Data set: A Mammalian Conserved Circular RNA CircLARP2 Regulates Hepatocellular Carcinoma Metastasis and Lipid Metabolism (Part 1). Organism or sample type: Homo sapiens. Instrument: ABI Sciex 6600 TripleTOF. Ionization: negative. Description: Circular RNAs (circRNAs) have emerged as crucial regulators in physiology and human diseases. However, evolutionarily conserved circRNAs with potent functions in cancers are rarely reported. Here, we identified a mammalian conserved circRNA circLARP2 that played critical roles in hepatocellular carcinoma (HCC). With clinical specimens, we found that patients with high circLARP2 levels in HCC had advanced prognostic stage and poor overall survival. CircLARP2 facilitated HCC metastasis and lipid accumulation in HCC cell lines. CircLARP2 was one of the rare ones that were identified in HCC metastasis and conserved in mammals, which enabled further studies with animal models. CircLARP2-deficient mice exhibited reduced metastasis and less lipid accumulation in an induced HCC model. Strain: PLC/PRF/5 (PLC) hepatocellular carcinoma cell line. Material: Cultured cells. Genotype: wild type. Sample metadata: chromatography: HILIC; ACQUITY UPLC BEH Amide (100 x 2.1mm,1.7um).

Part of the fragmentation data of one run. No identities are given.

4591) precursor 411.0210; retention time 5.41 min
59.014 Th / 1415
141.017 Th / 6675
164.978 Th / 1389
246.979 Th / 10000

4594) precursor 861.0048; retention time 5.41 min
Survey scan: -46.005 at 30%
141.015 Th / 4578
223.021 Th / 2289
387.035 Th / 2289
410.974 Th / 4578
450.985 Th / 3433
532.976 Th / 5723
533.005 Th / 3433
574.980 Th / 2289
575.014 Th / 2289
614.987 Th / 10000
656.972 Th / 3433
696.994 Th / 7031
778.970 Th / 2289
778.986 Th / 2289

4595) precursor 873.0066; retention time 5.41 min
141.015 Th / 7739
217.035 Th / 2500
299.001 Th / 3750
305.022 Th / 3750
380.994 Th / 2500
381.024 Th / 3750
387.021 Th / 5000
463.006 Th / 6250
485.025 Th / 3750
544.984 Th / 3750
545.027 Th / 6250
567.016 Th / 5000
627.008 Th / 10000
649.019 Th / 5000

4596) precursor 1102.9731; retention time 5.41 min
141.012 Th / 3999
141.018 Th / 3999
223.017 Th / 3999
305.017 Th / 3999
387.021 Th / 6001
610.986 Th / 7998
774.995 Th / 7998
878.961 Th / 6001
960.987 Th / 6001
980.882 Th / 6001
980.931 Th / 7998
980.961 Th / 7998
1042.947 Th / 6001
1042.975 Th / 10000

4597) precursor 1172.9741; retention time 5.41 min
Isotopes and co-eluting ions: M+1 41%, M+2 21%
762.951 Th / 429
844.957 Th / 1283
926.961 Th / 3230
1008.968 Th / 10000
1009.968 Th / 404
1090.967 Th / 9492
1091.974 Th / 589

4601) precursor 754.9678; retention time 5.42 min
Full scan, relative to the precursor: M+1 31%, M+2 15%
141.012 Th / 802
223.019 Th / 602
305.020 Th / 2634
328.985 Th / 3389
345.016 Th / 401
366.053 Th / 401
367.059 Th / 401
387.024 Th / 1866
410.986 Th / 10000
426.953 Th / 602
449.060 Th / 602
469.028 Th / 602
492.996 Th / 2568
574.984 Th / 1399

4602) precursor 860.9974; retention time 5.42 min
141.015 Th / 1647
305.020 Th / 1647
328.975 Th / 1098
368.965 Th / 1098
387.018 Th / 1098
410.974 Th / 3569
410.994 Th / 4497
450.959 Th / 1098
492.974 Th / 2196
532.999 Th / 2849
574.998 Th / 1647
614.984 Th / 10000
696.983 Th / 9370
778.979 Th / 1647

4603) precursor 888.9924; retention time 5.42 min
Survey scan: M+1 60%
141.015 Th / 6665
328.980 Th / 6665
396.969 Th / 10000
410.963 Th / 6665
410.980 Th / 6665
469.028 Th / 6665
492.996 Th / 6665
560.943 Th / 6665
560.966 Th / 10000
561.000 Th / 6665
574.981 Th / 10000
575.008 Th / 6665
642.973 Th / 10000
724.966 Th / 10000

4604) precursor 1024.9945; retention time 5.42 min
141.013 Th / 3621
305.022 Th / 5430
614.977 Th / 3621
614.998 Th / 3621
680.954 Th / 5430
696.950 Th / 3621
696.972 Th / 7241
738.986 Th / 3621
762.943 Th / 3621
778.947 Th / 3621
778.982 Th / 10000
860.987 Th / 7241
942.927 Th / 7241
942.978 Th / 5430

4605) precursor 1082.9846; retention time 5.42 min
387.027 Th / 1279
657.001 Th / 2681
715.027 Th / 1279
739.013 Th / 5269
754.969 Th / 3481
820.987 Th / 10000
836.971 Th / 2639
859.059 Th / 1279
879.045 Th / 1279
902.969 Th / 3757
918.983 Th / 5693
919.034 Th / 1696
985.011 Th / 1705
1000.977 Th / 2913

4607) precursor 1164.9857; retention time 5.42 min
680.951 Th / 1600
738.986 Th / 2000
739.009 Th / 3162
821.003 Th / 10000
836.992 Th / 3828
844.962 Th / 1600
903.011 Th / 6572
918.978 Th / 5068
926.978 Th / 2000
984.993 Th / 6455
1000.991 Th / 6572
1008.946 Th / 1600
1066.986 Th / 2629
1082.981 Th / 2551

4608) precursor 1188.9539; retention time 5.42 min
860.925 Th / 2114
926.944 Th / 2820
926.974 Th / 3523
942.940 Th / 2820
1008.911 Th / 2114
1008.960 Th / 7954
1024.925 Th / 7012
1024.988 Th / 4026
1090.931 Th / 2820
1090.977 Th / 4531
1106.945 Th / 10000
1106.987 Th / 2820
1188.946 Th / 4026
1188.970 Th / 8354

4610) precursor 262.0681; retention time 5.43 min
59.015 Th / 6001
63.965 Th / 2000
72.011 Th / 6001
78.985 Th / 2000
93.033 Th / 2000
107.051 Th / 3999
107.060 Th / 6001
119.054 Th / 3999
163.042 Th / 10000
180.074 Th / 7998
202.051 Th / 3999

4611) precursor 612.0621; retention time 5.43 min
119.047 Th / 1830
141.013 Th / 1830
163.037 Th / 915
180.064 Th / 2744
187.014 Th / 915
202.033 Th / 1830
202.047 Th / 915
284.003 Th / 915
284.048 Th / 10000
285.041 Th / 1830
285.065 Th / 1830
366.050 Th / 8760
410.986 Th / 4575
448.060 Th / 1830

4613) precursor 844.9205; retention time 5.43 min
141.017 Th / 2111
142.020 Th / 528
223.017 Th / 528
305.022 Th / 1055
328.980 Th / 1583
387.016 Th / 1055
434.937 Th / 1055
434.948 Th / 2639
516.947 Th / 2111
598.939 Th / 4070
598.983 Th / 1042
680.962 Th / 10000
762.943 Th / 2111
762.975 Th / 1055

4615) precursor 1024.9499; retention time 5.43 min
305.020 Th / 1886
387.018 Th / 1886
680.962 Th / 3145
696.976 Th / 8086
762.947 Th / 4910
778.939 Th / 5298
778.994 Th / 10000
844.954 Th / 5776
860.967 Th / 7305
861.037 Th / 3145
926.944 Th / 3145
942.961 Th / 3145
942.996 Th / 3801
1024.952 Th / 2515

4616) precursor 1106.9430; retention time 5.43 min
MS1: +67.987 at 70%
141.013 Th / 4517
223.017 Th / 3386
305.020 Th / 3386
387.018 Th / 4517
844.950 Th / 9946
844.982 Th / 4517
860.954 Th / 6289
926.965 Th / 10000
942.914 Th / 6665
942.961 Th / 7637
943.004 Th / 4517
1008.955 Th / 7798
1024.916 Th / 9141
1024.948 Th / 8335

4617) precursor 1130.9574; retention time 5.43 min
141.005 Th / 1250
141.020 Th / 3750
305.018 Th / 2500
387.030 Th / 2500
762.963 Th / 2500
860.946 Th / 2500
950.939 Th / 2500
966.951 Th / 8569
1032.921 Th / 2500
1048.874 Th / 2500
1048.910 Th / 3750
1048.942 Th / 10000
1049.006 Th / 5000
1130.968 Th / 3750

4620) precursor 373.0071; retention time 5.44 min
44.997 Th / 1198
59.015 Th / 5703
127.003 Th / 10000
141.018 Th / 4895

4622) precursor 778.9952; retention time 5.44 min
141.018 Th / 3000
223.021 Th / 1500
246.988 Th / 1500
328.985 Th / 3000
368.976 Th / 2250
387.027 Th / 1500
410.980 Th / 8018
450.976 Th / 3000
492.999 Th / 3750
516.928 Th / 1500
532.976 Th / 10000
614.970 Th / 6948
696.979 Th / 3000
762.955 Th / 2250

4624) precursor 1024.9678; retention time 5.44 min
387.013 Th / 4866
598.959 Th / 8110
696.972 Th / 4866
762.936 Th / 4866
762.967 Th / 6484
778.947 Th / 4866
778.978 Th / 10000
844.945 Th / 6484
860.921 Th / 4866
860.979 Th / 8071
861.008 Th / 8071
926.969 Th / 6484
926.987 Th / 6484
942.922 Th / 6484

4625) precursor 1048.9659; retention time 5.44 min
141.018 Th / 6001
223.015 Th / 2000
305.008 Th / 2000
387.013 Th / 2000
680.936 Th / 2000
802.953 Th / 6001
802.977 Th / 3999
803.985 Th / 3999
884.933 Th / 10000
884.996 Th / 6001
966.960 Th / 10000
967.012 Th / 3999
1048.955 Th / 3999
1048.969 Th / 3999

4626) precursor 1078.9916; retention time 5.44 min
48.055 Th / 706
59.011 Th / 706
141.013 Th / 10000
223.021 Th / 2825
224.017 Th / 706
305.022 Th / 2825
387.032 Th / 2825
469.022 Th / 1412
690.990 Th / 1412
794.938 Th / 1412
794.970 Th / 1412
854.990 Th / 1412
958.937 Th / 1412
958.980 Th / 2825

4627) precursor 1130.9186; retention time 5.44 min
141.017 Th / 10000
305.018 Th / 6001
802.969 Th / 2000
884.924 Th / 2000
884.962 Th / 7998
884.991 Th / 3999
926.982 Th / 2000
966.899 Th / 3999
966.934 Th / 7998
1048.892 Th / 3999
1048.928 Th / 3999
1048.946 Th / 7998
1049.019 Th / 3999
1130.911 Th / 6001

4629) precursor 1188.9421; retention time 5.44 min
141.013 Th / 1448
223.013 Th / 1448
762.967 Th / 2173
844.937 Th / 2896
926.957 Th / 5000
942.926 Th / 3621
942.978 Th / 2173
1008.959 Th / 10000
1024.929 Th / 6929
1090.949 Th / 8999
1106.954 Th / 6826
1129.078 Th / 2173
1172.934 Th / 2173
1188.926 Th / 8208

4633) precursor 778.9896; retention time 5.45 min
59.018 Th / 1382
141.017 Th / 7261
305.020 Th / 1842
328.978 Th / 3179
368.967 Th / 3354
410.980 Th / 10000
450.971 Th / 5942
492.996 Th / 4277
532.976 Th / 6865
574.974 Th / 1842
596.977 Th / 1382
598.945 Th / 1842
614.997 Th / 6709
696.983 Th / 1842

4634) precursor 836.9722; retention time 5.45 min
141.017 Th / 748
223.019 Th / 561
328.980 Th / 1327
368.978 Th / 561
410.977 Th / 8843
469.022 Th / 748
492.980 Th / 8228
508.962 Th / 748
551.020 Th / 748
575.001 Th / 10000
590.963 Th / 2671
656.987 Th / 6152
672.981 Th / 2065
738.978 Th / 748

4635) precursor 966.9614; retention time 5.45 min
59.015 Th / 2258
141.022 Th / 4517
223.017 Th / 3386
305.015 Th / 2258
410.988 Th / 3386
492.971 Th / 4517
574.987 Th / 3386
656.976 Th / 3386
657.005 Th / 3386
720.934 Th / 8442
802.945 Th / 10000
802.973 Th / 6182
884.933 Th / 8228
884.970 Th / 7256

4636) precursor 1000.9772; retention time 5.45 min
141.020 Th / 826
305.020 Th / 620
410.985 Th / 1603
469.018 Th / 620
492.974 Th / 1780
574.981 Th / 3137
656.983 Th / 6528
672.959 Th / 1534
739.001 Th / 10000
754.961 Th / 6509
820.999 Th / 7964
836.971 Th / 4504
903.002 Th / 2803
918.965 Th / 3245

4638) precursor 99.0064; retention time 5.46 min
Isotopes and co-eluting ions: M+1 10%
59.016 Th / 10000

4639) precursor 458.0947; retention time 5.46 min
59.013 Th / 1111
130.086 Th / 5557
131.098 Th / 1111
141.017 Th / 4443
212.091 Th / 10000
250.067 Th / 1111
376.130 Th / 1111

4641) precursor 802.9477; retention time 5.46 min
141.015 Th / 6665
223.021 Th / 3333
305.010 Th / 3333
306.017 Th / 3333
311.092 Th / 6665
328.978 Th / 10000
329.990 Th / 3333
368.960 Th / 3333
368.992 Th / 3333
410.983 Th / 6665
474.926 Th / 6665
556.944 Th / 6665
638.911 Th / 6665
638.950 Th / 6665

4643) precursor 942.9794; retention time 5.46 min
141.018 Th / 3999
598.956 Th / 3999
614.977 Th / 5596
615.001 Th / 6191
656.987 Th / 3000
680.947 Th / 5522
696.928 Th / 2976
696.983 Th / 10000
762.959 Th / 7573
778.944 Th / 2976
778.998 Th / 9189
844.950 Th / 3999
860.913 Th / 3000
860.992 Th / 3000

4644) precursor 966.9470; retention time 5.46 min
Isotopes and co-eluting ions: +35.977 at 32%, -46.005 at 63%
141.017 Th / 7500
142.021 Th / 2500
305.023 Th / 2500
386.996 Th / 2500
551.014 Th / 2500
556.940 Th / 2500
680.944 Th / 5000
696.991 Th / 5000
720.946 Th / 5000
720.976 Th / 5000
762.948 Th / 5000
802.946 Th / 10000
884.933 Th / 5000
884.971 Th / 7500

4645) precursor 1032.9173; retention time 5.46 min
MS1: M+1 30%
141.020 Th / 2433
704.911 Th / 811
786.917 Th / 4788
786.941 Th / 811
868.926 Th / 5693
911.005 Th / 811
912.923 Th / 811
950.866 Th / 1603
950.918 Th / 10000
950.970 Th / 1621

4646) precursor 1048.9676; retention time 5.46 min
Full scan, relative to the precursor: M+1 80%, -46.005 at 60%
59.016 Th / 1372
141.010 Th / 5488
141.018 Th / 4119
305.018 Th / 1372
720.931 Th / 4119
802.954 Th / 5488
884.908 Th / 4119
884.958 Th / 8267
885.000 Th / 2744
950.909 Th / 4119
950.948 Th / 2744
966.908 Th / 4084
966.952 Th / 10000
1048.979 Th / 4119

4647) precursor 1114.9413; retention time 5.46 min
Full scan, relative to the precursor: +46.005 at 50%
141.017 Th / 4214
223.021 Th / 2810
305.003 Th / 1405
305.018 Th / 1405
469.019 Th / 2810
868.914 Th / 2810
868.938 Th / 2810
950.887 Th / 4214
950.965 Th / 2810
972.995 Th / 2810
1032.867 Th / 4214
1032.912 Th / 10000
1033.942 Th / 2810
1073.937 Th / 2810

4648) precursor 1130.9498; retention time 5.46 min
141.018 Th / 4229
305.015 Th / 2820
884.942 Th / 4229
884.967 Th / 4229
950.905 Th / 2820
950.922 Th / 2820
966.886 Th / 2820
966.939 Th / 10000
966.974 Th / 5640
1032.908 Th / 2820
1048.874 Th / 4229
1048.892 Th / 4194
1048.942 Th / 8389
1048.979 Th / 4229

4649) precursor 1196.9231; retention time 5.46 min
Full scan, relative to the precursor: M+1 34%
141.017 Th / 2952
141.024 Th / 4917
223.015 Th / 984
305.010 Th / 984
868.930 Th / 1968
950.922 Th / 2952
966.974 Th / 1968
1032.890 Th / 2952
1032.930 Th / 6089
1114.860 Th / 1943
1114.921 Th / 9648
1114.968 Th / 2927
1115.958 Th / 1968
1196.925 Th / 10000

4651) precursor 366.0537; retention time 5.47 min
107.047 Th / 1674
202.051 Th / 10000
284.269 Th / 1674

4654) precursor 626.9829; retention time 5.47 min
59.014 Th / 452
135.026 Th / 1355
141.017 Th / 1807
217.002 Th / 10000
217.037 Th / 2581
299.008 Th / 9697
299.040 Th / 2236
321.019 Th / 1807
328.978 Th / 1355
368.965 Th / 903
380.997 Th / 2258
403.020 Th / 903
410.988 Th / 903
622.912 Th / 903

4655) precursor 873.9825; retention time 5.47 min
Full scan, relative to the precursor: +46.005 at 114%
59.014 Th / 550
141.017 Th / 10000
216.998 Th / 825
217.025 Th / 550
299.003 Th / 1099
305.025 Th / 2186
387.032 Th / 550
530.051 Th / 550
710.035 Th / 550

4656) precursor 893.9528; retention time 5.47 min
59.015 Th / 1342
141.018 Th / 5815
223.017 Th / 1342
305.023 Th / 4824
318.988 Th / 671
385.803 Th / 1342
387.027 Th / 10000
401.006 Th / 671
402.045 Th / 1342
469.022 Th / 8340
551.027 Th / 7188
633.018 Th / 3354
649.005 Th / 1342
715.046 Th / 1342

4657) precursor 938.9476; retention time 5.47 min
59.014 Th / 3015
141.017 Th / 10000
223.019 Th / 2009
551.040 Th / 2009
610.945 Th / 2009
610.987 Th / 3015
633.043 Th / 2009
693.001 Th / 2009
714.945 Th / 3015
794.967 Th / 2009
796.945 Th / 2009
816.930 Th / 5024
816.958 Th / 2009
876.980 Th / 2009

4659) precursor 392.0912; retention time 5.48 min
141.020 Th / 551
146.084 Th / 10000
148.994 Th / 551
228.088 Th / 1654

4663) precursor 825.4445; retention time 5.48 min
59.013 Th / 252
141.012 Th / 503
223.015 Th / 252
305.018 Th / 503
416.049 Th / 252
434.949 Th / 503
454.059 Th / 252
498.048 Th / 252
516.948 Th / 1006
580.053 Th / 252
598.936 Th / 503
660.977 Th / 252
825.435 Th / 10000

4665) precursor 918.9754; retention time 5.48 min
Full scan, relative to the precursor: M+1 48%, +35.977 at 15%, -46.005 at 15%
141.014 Th / 798
305.011 Th / 798
410.983 Th / 3923
492.981 Th / 2261
493.003 Th / 1196
574.995 Th / 8623
590.954 Th / 1995
656.988 Th / 10000
672.931 Th / 1586
672.978 Th / 2639
738.991 Th / 8545
754.959 Th / 3835
754.993 Th / 3125
836.972 Th / 1595

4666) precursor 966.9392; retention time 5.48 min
141.015 Th / 7998
410.983 Th / 3999
492.981 Th / 3999
574.982 Th / 6001
590.961 Th / 3999
638.958 Th / 3999
656.992 Th / 3999
657.013 Th / 3999
704.912 Th / 3999
720.954 Th / 6001
738.991 Th / 3999
754.947 Th / 3999
802.951 Th / 10000
884.930 Th / 7998

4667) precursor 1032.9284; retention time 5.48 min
141.020 Th / 2769
574.971 Th / 837
623.095 Th / 837
704.901 Th / 837
704.923 Th / 837
738.975 Th / 837
786.938 Th / 2571
868.919 Th / 10000
868.985 Th / 837
950.936 Th / 9082
951.911 Th / 1255
951.967 Th / 837
952.011 Th / 837
1032.922 Th / 2091

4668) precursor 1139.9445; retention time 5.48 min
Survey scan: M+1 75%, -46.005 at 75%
59.014 Th / 3157
141.017 Th / 10000
223.017 Th / 3157
305.030 Th / 3157
387.025 Th / 3157
551.034 Th / 3157
633.019 Th / 3157
715.021 Th / 3157
797.021 Th / 3157
797.073 Th / 3157
813.004 Th / 3157
879.059 Th / 4736
916.030 Th / 4736
975.944 Th / 4736

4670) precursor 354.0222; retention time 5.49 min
59.014 Th / 2542
63.964 Th / 2542
108.013 Th / 10000
141.020 Th / 3176
145.962 Th / 635
145.977 Th / 1907
190.026 Th / 1271
203.087 Th / 635

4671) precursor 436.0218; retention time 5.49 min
59.016 Th / 2097
63.964 Th / 517
108.013 Th / 6675
141.017 Th / 7441
145.969 Th / 517
190.016 Th / 10000

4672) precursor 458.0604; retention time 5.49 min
59.016 Th / 905
108.010 Th / 2263
128.040 Th / 453
130.052 Th / 8472
130.088 Th / 5332
131.008 Th / 453
141.019 Th / 6777
190.018 Th / 1357
190.061 Th / 453
210.990 Th / 453
212.000 Th / 453
212.055 Th / 10000
212.094 Th / 6045
213.067 Th / 453

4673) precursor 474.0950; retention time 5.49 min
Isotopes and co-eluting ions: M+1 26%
59.014 Th / 712
130.048 Th / 1423
130.086 Th / 2847
141.020 Th / 2135
145.994 Th / 712
146.081 Th / 9951
212.051 Th / 4255
212.090 Th / 4170
228.088 Th / 10000
229.016 Th / 712
229.080 Th / 1423
310.926 Th / 712
333.038 Th / 712
393.069 Th / 712

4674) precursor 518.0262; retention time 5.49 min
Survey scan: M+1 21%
59.013 Th / 1876
108.016 Th / 2664
141.017 Th / 10000
146.084 Th / 1126
190.016 Th / 7300
223.015 Th / 751
228.082 Th / 1501
272.018 Th / 751
272.034 Th / 751

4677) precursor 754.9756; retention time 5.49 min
141.017 Th / 566
305.016 Th / 755
328.986 Th / 2174
410.986 Th / 10000
426.962 Th / 566
492.990 Th / 3213
508.960 Th / 566
531.071 Th / 566
574.995 Th / 1127

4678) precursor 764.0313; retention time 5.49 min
141.015 Th / 4077
190.012 Th / 1631
223.019 Th / 4077
272.018 Th / 1631
305.018 Th / 10000
353.997 Th / 1631
354.016 Th / 8794
387.027 Th / 7163
410.992 Th / 4272
436.019 Th / 4077
469.031 Th / 4077
492.978 Th / 2446
599.958 Th / 2446
599.972 Th / 2446

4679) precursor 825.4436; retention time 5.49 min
141.010 Th / 273
141.017 Th / 1366
223.000 Th / 273
223.015 Th / 273
305.020 Th / 1366
334.049 Th / 819
354.019 Th / 546
387.022 Th / 819
416.052 Th / 819
436.013 Th / 546
498.064 Th / 1093
580.060 Th / 546
662.054 Th / 546
825.443 Th / 10000

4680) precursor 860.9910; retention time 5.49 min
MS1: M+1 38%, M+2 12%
141.024 Th / 2300
368.976 Th / 1533
387.011 Th / 1533
410.980 Th / 1533
532.980 Th / 3833
574.988 Th / 2300
598.953 Th / 2300
614.974 Th / 10000
680.930 Th / 2300
696.943 Th / 2300
696.980 Th / 5801
696.999 Th / 2300
778.991 Th / 2300
825.443 Th / 7681

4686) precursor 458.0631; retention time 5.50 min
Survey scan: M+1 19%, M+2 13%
59.013 Th / 958
130.052 Th / 6621
130.083 Th / 731
141.020 Th / 2900
212.052 Th / 10000
212.093 Th / 825

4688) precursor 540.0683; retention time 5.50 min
130.051 Th / 1859
141.022 Th / 1700
212.050 Th / 10000
212.091 Th / 1346
294.055 Th / 801

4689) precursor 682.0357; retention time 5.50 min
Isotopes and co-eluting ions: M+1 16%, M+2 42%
108.010 Th / 592
130.052 Th / 1777
141.017 Th / 10000
190.010 Th / 5601
212.056 Th / 7983
212.093 Th / 1777
223.017 Th / 4443
272.015 Th / 2961
305.025 Th / 9575
354.021 Th / 4626
387.010 Th / 4907
387.032 Th / 1777
434.957 Th / 1185
436.022 Th / 2369

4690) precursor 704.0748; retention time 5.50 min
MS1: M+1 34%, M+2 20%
141.017 Th / 2620
190.012 Th / 1047
212.052 Th / 10000
212.093 Th / 1047
213.052 Th / 1047
223.011 Th / 1571
294.060 Th / 7417
294.089 Th / 2083
305.020 Th / 5850
354.021 Th / 1571
376.051 Th / 9429
376.086 Th / 1559
387.018 Th / 2095
458.067 Th / 6636

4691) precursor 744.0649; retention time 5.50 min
141.018 Th / 1455
170.039 Th / 3684
212.054 Th / 525
223.017 Th / 3984
252.053 Th / 3228
305.020 Th / 6069
334.048 Th / 10000
376.054 Th / 525
387.024 Th / 4348
416.046 Th / 9580
469.015 Th / 700
482.025 Th / 525
498.056 Th / 2898
580.042 Th / 525

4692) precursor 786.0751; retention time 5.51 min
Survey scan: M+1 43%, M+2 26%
141.013 Th / 2036
170.046 Th / 2036
212.056 Th / 3394
223.025 Th / 3394
252.044 Th / 4363
294.067 Th / 2715
305.017 Th / 6738
334.048 Th / 7915
376.062 Th / 8145
387.024 Th / 3796
416.046 Th / 3394
458.055 Th / 10000
540.062 Th / 3376
540.094 Th / 2036

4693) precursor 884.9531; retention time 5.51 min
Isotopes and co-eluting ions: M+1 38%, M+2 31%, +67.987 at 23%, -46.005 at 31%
141.012 Th / 3999
212.054 Th / 3999
294.055 Th / 3999
334.041 Th / 3999
376.056 Th / 10000
458.040 Th / 3999
458.058 Th / 3999
458.076 Th / 3999
540.045 Th / 6001
638.917 Th / 3999
638.935 Th / 6001
704.896 Th / 3999
720.942 Th / 6001
802.937 Th / 6001

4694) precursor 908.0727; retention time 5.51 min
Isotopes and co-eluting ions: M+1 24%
141.017 Th / 3110
223.017 Th / 1141
305.017 Th / 2854
334.038 Th / 2854
387.029 Th / 3193
416.051 Th / 8262
469.028 Th / 5137
498.053 Th / 8208
551.030 Th / 4539
580.063 Th / 9404
633.035 Th / 1711
662.042 Th / 10000
744.071 Th / 1711
848.417 Th / 2283

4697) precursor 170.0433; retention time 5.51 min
59.014 Th / 1135
88.041 Th / 10000

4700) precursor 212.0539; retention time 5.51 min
68.049 Th / 605
71.015 Th / 760
78.959 Th / 2058
84.048 Th / 878
112.042 Th / 745
128.036 Th / 4387
130.049 Th / 10000
130.088 Th / 921

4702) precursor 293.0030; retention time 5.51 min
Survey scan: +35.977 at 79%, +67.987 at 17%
78.957 Th / 2585
88.043 Th / 423
96.971 Th / 607
130.049 Th / 423
138.982 Th / 1388
211.000 Th / 10000

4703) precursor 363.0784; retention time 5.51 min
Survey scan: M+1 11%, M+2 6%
88.040 Th / 10000
170.043 Th / 1475
199.072 Th / 1367

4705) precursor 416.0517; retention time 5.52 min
59.014 Th / 809
88.040 Th / 5259
141.018 Th / 3113
170.043 Th / 10000

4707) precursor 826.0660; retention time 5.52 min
88.040 Th / 952
141.018 Th / 2218
170.043 Th / 10000
199.068 Th / 5439
223.023 Th / 571
305.020 Th / 2063
334.048 Th / 3147
387.027 Th / 1401
416.054 Th / 2068
469.034 Th / 1116
498.053 Th / 2830
580.052 Th / 1298
662.050 Th / 952
662.071 Th / 762

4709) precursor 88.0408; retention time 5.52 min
88.049 Th / 10000

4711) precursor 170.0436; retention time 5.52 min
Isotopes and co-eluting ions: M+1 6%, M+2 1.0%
59.013 Th / 1104
88.040 Th / 10000

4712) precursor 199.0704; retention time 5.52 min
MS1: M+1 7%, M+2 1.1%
88.040 Th / 10000

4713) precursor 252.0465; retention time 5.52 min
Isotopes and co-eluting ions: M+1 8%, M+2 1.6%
59.014 Th / 1076
88.040 Th / 10000

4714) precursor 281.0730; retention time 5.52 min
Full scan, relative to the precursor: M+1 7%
88.040 Th / 10000

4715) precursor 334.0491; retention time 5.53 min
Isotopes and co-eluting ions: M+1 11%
59.014 Th / 1111
88.040 Th / 10000
141.020 Th / 500
170.043 Th / 1456

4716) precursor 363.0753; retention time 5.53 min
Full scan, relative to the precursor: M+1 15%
88.040 Th / 10000
170.041 Th / 1758
199.068 Th / 1137

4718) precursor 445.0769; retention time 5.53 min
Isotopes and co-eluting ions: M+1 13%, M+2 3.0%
88.041 Th / 4819
141.017 Th / 1284
170.043 Th / 10000
199.070 Th / 5898

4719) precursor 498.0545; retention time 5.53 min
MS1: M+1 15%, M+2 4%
88.041 Th / 2678
141.017 Th / 3169
170.045 Th / 10000
199.070 Th / 1874
223.017 Th / 496
252.046 Th / 542

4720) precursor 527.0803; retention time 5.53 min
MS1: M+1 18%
88.039 Th / 2039
141.018 Th / 1505
170.045 Th / 10000
199.068 Th / 4805
252.044 Th / 572

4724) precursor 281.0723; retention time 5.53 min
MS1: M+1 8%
88.040 Th / 10000

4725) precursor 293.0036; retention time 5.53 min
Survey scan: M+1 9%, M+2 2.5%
78.958 Th / 2467
88.040 Th / 3154
96.971 Th / 822
138.983 Th / 1797
211.000 Th / 10000

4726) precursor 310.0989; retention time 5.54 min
88.040 Th / 10000
199.070 Th / 626

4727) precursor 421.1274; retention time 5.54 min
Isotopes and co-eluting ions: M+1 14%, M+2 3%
88.041 Th / 10000
199.070 Th / 8462

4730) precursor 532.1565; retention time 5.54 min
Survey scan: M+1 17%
88.040 Th / 1110
199.070 Th / 10000

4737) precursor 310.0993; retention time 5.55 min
88.040 Th / 10000
199.068 Th / 628

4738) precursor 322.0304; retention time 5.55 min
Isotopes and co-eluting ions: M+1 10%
78.960 Th / 1366
88.040 Th / 4133
96.968 Th / 613
138.978 Th / 872
199.068 Th / 967
211.000 Th / 10000

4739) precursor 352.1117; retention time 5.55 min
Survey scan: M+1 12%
78.959 Th / 511
88.040 Th / 10000
112.049 Th / 457
130.051 Th / 8130
199.068 Th / 1636
211.004 Th / 1429
241.007 Th / 1218
241.079 Th / 1432
